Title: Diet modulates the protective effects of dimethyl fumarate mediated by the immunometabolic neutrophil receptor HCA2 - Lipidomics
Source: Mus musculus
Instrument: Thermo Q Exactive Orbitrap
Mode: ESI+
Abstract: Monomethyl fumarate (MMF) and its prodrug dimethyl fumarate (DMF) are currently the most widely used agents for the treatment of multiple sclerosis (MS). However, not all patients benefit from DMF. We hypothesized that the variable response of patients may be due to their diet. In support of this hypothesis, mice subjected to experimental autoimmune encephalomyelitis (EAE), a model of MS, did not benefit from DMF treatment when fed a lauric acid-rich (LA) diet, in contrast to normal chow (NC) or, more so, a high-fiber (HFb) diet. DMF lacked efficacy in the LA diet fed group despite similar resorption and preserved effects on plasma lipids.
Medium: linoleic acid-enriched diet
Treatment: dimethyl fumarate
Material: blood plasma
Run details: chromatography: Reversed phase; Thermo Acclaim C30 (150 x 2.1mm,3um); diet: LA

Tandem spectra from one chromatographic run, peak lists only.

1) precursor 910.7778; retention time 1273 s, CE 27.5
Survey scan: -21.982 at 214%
84.9916:14 91.8799:13 91.9478:54 91.9543:80 95.0861:16 205.2452:15 263.2702:18 264.2706:23 393.3024:16 405.7155:14 464.5338:15 561.7787:15 617.5994:16 797.2022:17 910.7725:100

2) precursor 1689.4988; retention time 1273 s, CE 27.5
116.2868:39 123.4087:50 146.9060:45 472.9749:74 690.7866:93 815.3376:84 882.7744:100 1360.8353:84

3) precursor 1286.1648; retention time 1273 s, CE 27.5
91.9530:100 102.1065:15 103.9022:17 288.1026:18 314.9915:16 369.3519:60 615.5227:22 1036.0100:20

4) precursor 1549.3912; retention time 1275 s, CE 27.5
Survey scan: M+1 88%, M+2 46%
121.0491:4 137.0599:4 161.4057:4 265.2536:15 364.5854:8 577.5197:100 603.5358:47 814.9304:7 1290.4617:8

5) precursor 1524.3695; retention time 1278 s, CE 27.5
371.7556:34 419.9722:32 469.7817:37 528.3159:33 551.5050:42 577.5190:100 578.5187:55 760.3834:40 941.0110:34 1440.6090:36

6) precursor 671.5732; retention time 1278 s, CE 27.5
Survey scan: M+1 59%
82.0509:21 91.9519:100 202.0221:23 348.1554:30 408.7274:22 430.9441:20 671.5745:34

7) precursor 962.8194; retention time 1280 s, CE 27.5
71.0859:12 84.9238:12 91.9493:37 111.9074:12 269.8644:13 327.0927:16 399.9128:15 470.2079:14 476.8134:16 716.7208:16 786.6429:17 962.8241:100

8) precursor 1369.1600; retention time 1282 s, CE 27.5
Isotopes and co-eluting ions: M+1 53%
147.1175:3 161.1326:3 327.2304:85 328.2339:21 369.3534:6 370.3554:3 695.5766:97 695.7544:2 696.5795:100

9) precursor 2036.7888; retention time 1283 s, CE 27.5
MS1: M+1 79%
147.1172:10 149.1327:4 161.1330:11 175.1484:5 179.1794:2 189.1643:4 203.1801:4 205.1956:2 215.1799:5 217.1965:2 233.2270:3 243.2111:5 247.2425:3 257.2277:3 259.2439:3 287.2736:3 369.3528:100 370.3556:15

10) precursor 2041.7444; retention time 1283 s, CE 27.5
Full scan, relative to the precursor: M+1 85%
327.2303:41 328.2336:3 369.3538:7 370.3565:4 695.5763:100 696.5792:25

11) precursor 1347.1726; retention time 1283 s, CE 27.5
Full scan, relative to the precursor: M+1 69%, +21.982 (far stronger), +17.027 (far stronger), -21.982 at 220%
109.1011:29 123.1375:27 125.9216:25 161.1333:49 176.7913:31 310.8249:36 369.3518:100 385.4709:31 632.2042:32

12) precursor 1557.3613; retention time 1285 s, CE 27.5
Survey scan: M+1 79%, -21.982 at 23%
126.8762:12 157.9989:14 225.2057:16 229.8860:18 327.4936:22 548.2261:22 599.4982:23 883.7722:94 884.7846:100 1104.3752:27 1389.9717:31

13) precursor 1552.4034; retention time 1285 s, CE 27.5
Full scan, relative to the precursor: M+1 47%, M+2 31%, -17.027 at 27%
126.4163:21 180.8385:27 245.3156:30 283.4709:33 579.5393:100 580.5435:48 605.5523:50

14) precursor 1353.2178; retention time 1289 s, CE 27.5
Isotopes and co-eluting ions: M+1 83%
105.1200:72 173.0233:69 197.0749:89 277.0543:87 295.0942:73 369.3513:96 383.3677:86 775.3899:85 919.3894:100 1110.8455:89

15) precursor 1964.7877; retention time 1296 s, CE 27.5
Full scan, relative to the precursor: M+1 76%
135.1172:7 147.1173:10 149.1329:4 161.1330:11 175.1487:6 189.1643:3 203.1801:3 215.1801:4 229.1956:3 233.2270:4 243.2113:6 247.2428:2 257.2269:4 259.2428:4 273.2581:2 287.2739:4 369.3527:100 370.3558:14

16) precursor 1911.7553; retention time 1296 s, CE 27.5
135.1173:7 147.1172:10 149.1330:4 161.1330:10 175.1487:6 189.1643:4 203.1798:3 215.1800:3 229.1954:3 233.2269:4 243.2113:5 247.2428:3 257.2270:3 259.2427:4 273.2579:3 287.2744:4 369.3527:100 370.3558:15

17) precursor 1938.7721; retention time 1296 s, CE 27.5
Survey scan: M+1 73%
135.1172:7 147.1173:10 149.1329:4 161.1330:11 175.1487:5 189.1644:4 203.1798:4 215.1800:4 229.1957:3 233.2269:4 243.2116:6 247.2429:2 257.2270:3 259.2430:4 273.2584:2 287.2739:4 369.3527:100 370.3558:16

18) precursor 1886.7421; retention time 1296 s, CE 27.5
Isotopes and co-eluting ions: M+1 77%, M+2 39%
135.1173:7 147.1172:10 149.1328:4 161.1329:10 175.1485:6 189.1645:4 203.1802:3 215.1796:3 229.1957:3 233.2274:3 243.2117:6 247.2433:2 257.2268:4 259.2429:4 287.2731:3 369.3526:100 370.3558:14

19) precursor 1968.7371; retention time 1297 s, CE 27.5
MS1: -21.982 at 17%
147.1173:3 161.1325:2 303.2302:31 304.2331:4 329.2467:16 330.2470:2 369.3523:16 370.3566:14 371.3601:7 671.5759:100 672.5793:31 697.5920:39 698.5959:9

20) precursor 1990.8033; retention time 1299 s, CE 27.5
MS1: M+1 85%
147.1173:11 149.1330:5 161.1331:11 175.1486:5 189.1647:4 203.1802:3 215.1799:3 219.2115:2 229.1958:3 233.2274:4 243.2115:6 247.2424:2 257.2274:4 259.2427:4 273.2583:2 287.2741:3 369.3528:100 370.3561:13

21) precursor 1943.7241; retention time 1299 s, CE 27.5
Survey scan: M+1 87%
147.1172:6 161.1329:7 302.1303:3 303.2297:27 329.2460:36 369.3523:38 370.3555:26 371.3589:7 489.7561:3 500.2451:4 516.9306:3 671.5765:93 671.6877:6 672.5782:20 686.8320:4 697.5925:100 698.5961:24 1469.7689:6

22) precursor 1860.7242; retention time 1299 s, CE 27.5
135.1171:6 147.1168:8 149.1327:3 161.1334:12 175.1484:5 189.1642:3 203.1796:4 215.1795:4 233.2271:5 243.2104:4 257.2269:3 287.2734:4 369.3527:100 370.3573:16 567.4324:3 794.3884:3 1309.6215:3 1813.8252:3

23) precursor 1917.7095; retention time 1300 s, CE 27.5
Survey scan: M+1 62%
135.1179:4 303.2309:34 304.2370:5 329.2483:9 369.3534:31 370.3580:19 371.3608:7 478.2844:5 645.5585:5 658.9360:5 671.5765:100 671.6852:7 672.5783:31 697.5893:19 698.5968:10 759.2199:5 863.7379:5 1016.0470:6

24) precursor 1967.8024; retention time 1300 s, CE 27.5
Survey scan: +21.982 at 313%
135.1173:10 147.1172:12 149.1324:4 161.1328:14 163.1484:4 175.1482:6 189.1638:3 203.1799:4 215.1803:5 229.1956:4 233.2270:5 243.2116:5 247.2429:3 259.2432:4 287.2743:5 369.3526:100 370.3560:58 371.3608:12

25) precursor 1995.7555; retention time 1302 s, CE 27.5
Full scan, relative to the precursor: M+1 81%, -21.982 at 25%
147.1168:6 161.1315:4 203.1797:3 205.0145:3 303.2304:21 327.2321:3 329.2462:34 330.2500:4 369.3519:28 369.3925:4 370.3572:14 400.8253:4 510.1198:4 671.5749:66 672.5807:11 697.5920:100 698.5917:21 828.1829:5

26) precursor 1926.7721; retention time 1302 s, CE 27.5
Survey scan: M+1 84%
135.1171:6 147.1167:9 149.1328:5 161.1325:9 175.1484:5 189.1642:3 201.1643:3 215.1794:2 233.2277:3 243.2114:5 247.2439:3 257.2263:4 259.2432:3 273.2590:2 287.2722:3 369.3528:100 370.3557:14 1408.8933:3

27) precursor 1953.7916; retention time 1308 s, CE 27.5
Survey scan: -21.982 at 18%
135.1171:9 147.1172:12 149.1324:6 161.1332:15 162.1359:3 175.1485:9 189.1640:3 203.1792:4 215.1799:5 233.2260:4 243.2105:6 259.2430:4 273.2578:3 287.2732:3 369.3525:100 370.3558:54 371.3590:10 673.5894:3

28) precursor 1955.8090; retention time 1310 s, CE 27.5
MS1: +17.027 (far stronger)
135.1170:6 147.1171:16 161.1332:11 175.1475:5 184.6064:5 216.9481:7 369.3518:100 370.3574:30 371.3615:11 480.0728:11 548.5242:11 1448.9326:10 1667.1592:11

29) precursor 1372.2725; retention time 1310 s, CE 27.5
147.1171:35 238.8916:27 369.3531:67 397.3832:100 398.3890:34 415.7185:29 654.1225:31 1117.6946:31

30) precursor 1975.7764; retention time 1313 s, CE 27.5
147.1174:8 149.1334:3 161.1331:9 162.1366:3 175.1488:5 215.1800:4 233.2270:3 243.2112:3 257.2271:3 259.2432:3 305.2459:40 306.2497:3 369.3528:55 370.3561:28 371.3594:14 372.3625:3 673.5919:100 674.5954:24

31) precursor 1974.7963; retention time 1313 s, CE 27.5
147.1173:16 148.1207:5 149.1330:6 161.1331:16 162.1362:6 175.1487:8 189.1644:6 203.1805:5 215.1799:5 233.2271:5 243.2112:7 244.2146:5 305.2459:15 369.3527:100 370.3560:91 371.3593:35 372.3630:6 673.5916:41

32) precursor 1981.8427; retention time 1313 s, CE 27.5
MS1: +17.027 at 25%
136.1205:6 147.1174:18 148.1207:8 149.1330:8 161.1331:17 162.1361:8 175.1489:9 203.1803:5 243.2103:7 259.2437:5 305.2456:16 312.2905:6 369.3526:100 370.3559:100 371.3593:36 372.3629:8 673.5908:38 680.6343:18

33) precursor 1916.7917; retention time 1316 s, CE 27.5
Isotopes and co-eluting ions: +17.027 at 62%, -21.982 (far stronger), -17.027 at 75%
135.1168:8 147.1169:9 149.1328:4 161.1329:9 175.1484:5 215.1788:4 233.2277:4 243.2122:6 247.2441:4 257.2279:4 259.2435:5 287.2738:3 369.3528:100 369.3979:6 370.3561:8 588.3714:4 677.5406:3 1540.7766:4

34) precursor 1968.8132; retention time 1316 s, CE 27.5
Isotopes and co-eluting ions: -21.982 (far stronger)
135.1173:7 147.1168:12 161.1325:12 175.1485:4 215.1801:5 233.2266:7 243.2120:9 257.2277:5 287.2759:6 327.6679:4 369.3530:100 369.3984:7 370.3559:14 770.3775:5 846.4924:4 1050.8456:5 1302.8857:5 1641.6755:5

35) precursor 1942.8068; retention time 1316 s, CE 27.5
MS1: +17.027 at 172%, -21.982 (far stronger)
135.1168:6 147.1174:9 149.1326:3 161.1330:9 175.1487:5 189.1650:4 215.1793:5 217.1954:2 219.2120:2 229.1946:3 243.2110:7 257.2276:3 259.2441:2 273.2584:3 287.2737:3 369.3526:100 370.3571:7 456.9502:2

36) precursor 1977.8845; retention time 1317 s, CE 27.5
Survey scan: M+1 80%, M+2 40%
147.1173:10 149.1329:4 161.1330:11 175.1487:6 189.1645:4 203.1800:3 215.1801:4 233.2273:4 243.2117:6 257.2269:3 259.2430:4 287.2742:4 305.2458:6 369.3527:100 370.3558:14 673.5909:9 674.5953:10 675.5981:3

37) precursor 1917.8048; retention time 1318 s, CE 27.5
135.1172:7 147.1173:10 149.1329:4 161.1330:10 175.1487:6 189.1644:4 203.1800:4 215.1800:4 229.1958:3 233.2269:4 243.2114:6 247.2427:2 257.2269:4 259.2429:4 273.2582:2 287.2740:4 369.3528:100 370.3557:15

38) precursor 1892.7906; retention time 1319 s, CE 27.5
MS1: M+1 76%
135.1173:7 147.1173:10 149.1329:4 161.1330:11 175.1486:6 189.1645:4 203.1800:4 215.1801:4 229.1958:3 233.2270:4 243.2114:6 247.2429:3 257.2271:4 259.2429:4 273.2585:3 287.2741:4 369.3528:100 370.3559:16

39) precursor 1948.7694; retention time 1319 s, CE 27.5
135.1173:3 147.1176:4 161.1331:4 175.1482:2 279.2298:2 305.2460:39 306.2501:3 369.3527:20 370.3560:13 371.3584:4 647.5775:4 673.5918:100 674.5953:28

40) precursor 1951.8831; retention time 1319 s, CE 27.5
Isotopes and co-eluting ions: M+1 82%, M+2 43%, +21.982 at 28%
135.1173:7 147.1173:10 149.1329:4 161.1330:11 175.1488:5 189.1646:3 215.1798:4 233.2267:4 243.2113:6 257.2276:4 259.2431:4 305.2460:14 306.2493:5 369.3528:100 370.3557:16 673.5919:26 674.5956:27 675.5995:10

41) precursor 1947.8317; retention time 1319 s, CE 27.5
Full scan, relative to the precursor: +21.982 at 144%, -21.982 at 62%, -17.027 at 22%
135.1173:12 147.1173:15 148.1207:4 149.1332:7 161.1331:14 162.1363:4 175.1485:8 189.1642:5 203.1804:6 215.1804:6 233.2269:5 243.2113:7 257.2274:4 259.2427:5 287.2746:4 369.3528:100 370.3561:73 371.3596:20

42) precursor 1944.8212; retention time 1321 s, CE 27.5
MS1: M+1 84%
135.1173:6 147.1173:10 149.1329:4 161.1330:11 175.1487:6 189.1642:4 203.1800:4 215.1802:4 229.1958:3 233.2270:4 243.2115:6 247.2431:3 257.2270:3 259.2429:5 273.2588:3 287.2746:4 369.3527:100 370.3557:15

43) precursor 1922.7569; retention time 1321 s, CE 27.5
135.1174:3 147.1172:4 161.1330:4 175.1487:3 279.2302:13 305.2458:37 306.2495:3 369.3525:23 370.3558:14 371.3603:7 647.5768:26 648.5769:8 673.5917:100 674.5955:26

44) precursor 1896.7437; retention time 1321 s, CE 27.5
135.1170:2 147.1170:3 161.1328:4 279.2303:48 280.2341:4 320.2562:3 369.3529:21 370.3558:9 371.3602:4 372.3632:2 647.5764:100 648.5787:29 688.6044:10 689.6061:4

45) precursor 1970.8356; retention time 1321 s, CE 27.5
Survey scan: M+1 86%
147.1172:11 149.1329:5 161.1330:9 175.1485:7 189.1639:4 193.1956:2 203.1797:3 215.1802:4 219.2118:3 229.1959:3 233.2274:3 243.2109:6 247.2426:2 257.2271:3 259.2432:4 287.2740:3 369.3527:100 370.3555:15

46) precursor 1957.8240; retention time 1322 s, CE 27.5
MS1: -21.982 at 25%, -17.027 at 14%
135.1168:7 147.1167:10 161.1332:14 175.1482:5 215.1796:4 229.1957:5 243.2111:9 305.2453:13 312.2903:15 369.3528:100 370.3566:9 371.3594:4 383.3693:12 673.5919:29 674.5969:19 675.6014:6 680.6365:35 681.6371:24

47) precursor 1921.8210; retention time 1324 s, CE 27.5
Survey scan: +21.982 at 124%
135.1174:12 147.1172:13 149.1328:7 161.1330:13 163.1489:4 165.1647:4 175.1488:8 189.1644:5 203.1801:5 215.1806:4 233.2269:6 243.2113:7 247.2435:4 287.2737:5 369.3526:100 370.3558:56 371.3623:15 671.5816:4

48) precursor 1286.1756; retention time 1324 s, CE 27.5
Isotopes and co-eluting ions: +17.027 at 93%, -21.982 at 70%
91.9486:78 91.9549:56 132.1670:19 279.2303:53 293.2463:75 369.3522:71 370.3565:24 634.1075:21 647.5785:100 661.5857:68 880.9673:22 926.2773:24 1152.2228:27

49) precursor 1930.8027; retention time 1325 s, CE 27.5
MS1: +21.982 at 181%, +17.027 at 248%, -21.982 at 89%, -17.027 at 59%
146.2769:7 147.1169:10 200.9304:7 201.4501:7 279.2313:13 312.2898:16 316.0565:9 369.3532:100 370.3561:33 606.1965:9 647.5748:24 675.6066:10 680.6382:62 681.6414:12 925.1385:12 1086.6860:12 1126.1421:10

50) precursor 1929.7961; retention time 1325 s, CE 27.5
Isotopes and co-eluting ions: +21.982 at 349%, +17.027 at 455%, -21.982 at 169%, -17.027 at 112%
135.1167:12 139.5850:8 149.1318:7 161.1328:8 179.3092:10 192.3652:9 279.2337:11 312.2902:13 369.3534:100 370.3565:34 428.9554:12 649.5954:14 675.6049:17 676.6042:16 680.6337:52 821.2332:13 1408.8375:14

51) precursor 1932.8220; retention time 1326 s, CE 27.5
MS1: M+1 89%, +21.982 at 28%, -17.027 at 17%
135.1168:8 147.1176:11 149.1323:4 161.1324:8 175.1485:4 189.1641:4 203.1795:6 215.1795:3 233.2270:3 243.2112:5 257.2288:2 259.2433:4 287.2739:5 369.3527:100 370.3559:15 500.7643:2 565.6382:2 680.6410:5

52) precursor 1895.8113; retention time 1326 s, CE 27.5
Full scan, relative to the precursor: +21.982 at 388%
135.1166:6 139.0148:6 147.1176:18 149.1323:9 161.1331:15 184.3967:9 190.0853:9 203.1813:12 242.8371:8 259.6436:8 330.3959:11 369.3528:100 370.3557:61 371.3663:18 1072.6460:14

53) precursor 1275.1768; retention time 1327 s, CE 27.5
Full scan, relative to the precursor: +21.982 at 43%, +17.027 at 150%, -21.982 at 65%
91.9478:50 91.9542:100 107.9229:21 369.3526:46 371.3588:26 590.8132:23 643.0643:27 648.5708:41 649.5864:28 650.5887:36 671.5059:24 691.8997:23 745.8828:25

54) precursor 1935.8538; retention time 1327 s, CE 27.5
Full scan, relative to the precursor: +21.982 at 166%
135.1170:15 147.1168:15 149.1328:7 161.1323:20 163.1489:7 175.1484:6 219.2133:6 231.2087:6 243.2115:10 341.2121:6 369.3521:100 370.3564:41 371.3653:15 376.8733:6 534.3939:7 916.6594:8 1069.3386:8 1808.4323:9

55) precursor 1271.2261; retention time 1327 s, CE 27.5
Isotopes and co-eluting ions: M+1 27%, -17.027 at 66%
91.9527:100 135.1174:23 369.3534:34 370.3556:34 371.3670:29 417.2682:17 467.2333:15 538.5641:16 853.2389:15 1072.3339:18 1223.5187:20

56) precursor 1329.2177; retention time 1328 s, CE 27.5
91.9488:62 91.9551:30 162.1383:14 226.1042:13 369.3529:100 370.3561:43 421.9753:17 675.6038:20 875.2674:15 1057.2373:15

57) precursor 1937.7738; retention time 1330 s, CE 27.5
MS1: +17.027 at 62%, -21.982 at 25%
143.8895:16 161.1325:14 169.1749:15 183.1651:18 258.7057:18 278.2917:22 293.2471:27 305.2454:38 369.3516:76 370.3535:25 546.3063:27 673.5910:100 674.5926:33 704.1057:28 846.0505:24 1038.7716:26 1402.7225:33

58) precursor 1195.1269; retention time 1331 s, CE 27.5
91.9483:55 91.9542:92 95.0858:82 109.1016:68 121.1016:100 149.1331:62 499.3502:34 563.4071:46 589.5735:37 700.8487:41

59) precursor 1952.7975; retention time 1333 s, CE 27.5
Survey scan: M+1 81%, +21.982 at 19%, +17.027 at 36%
161.0749:28 163.9276:28 172.9219:26 238.9048:34 296.5083:36 302.5220:36 305.2481:34 341.9218:37 369.3517:77 465.8755:44 647.5785:51 673.5917:100 674.5950:93 675.6038:68 758.9154:50

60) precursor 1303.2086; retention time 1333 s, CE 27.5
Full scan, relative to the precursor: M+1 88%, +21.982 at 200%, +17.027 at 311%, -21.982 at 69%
91.0139:24 91.9483:29 91.9531:53 95.0578:25 161.1332:34 369.3526:100 392.3651:28 861.4500:32
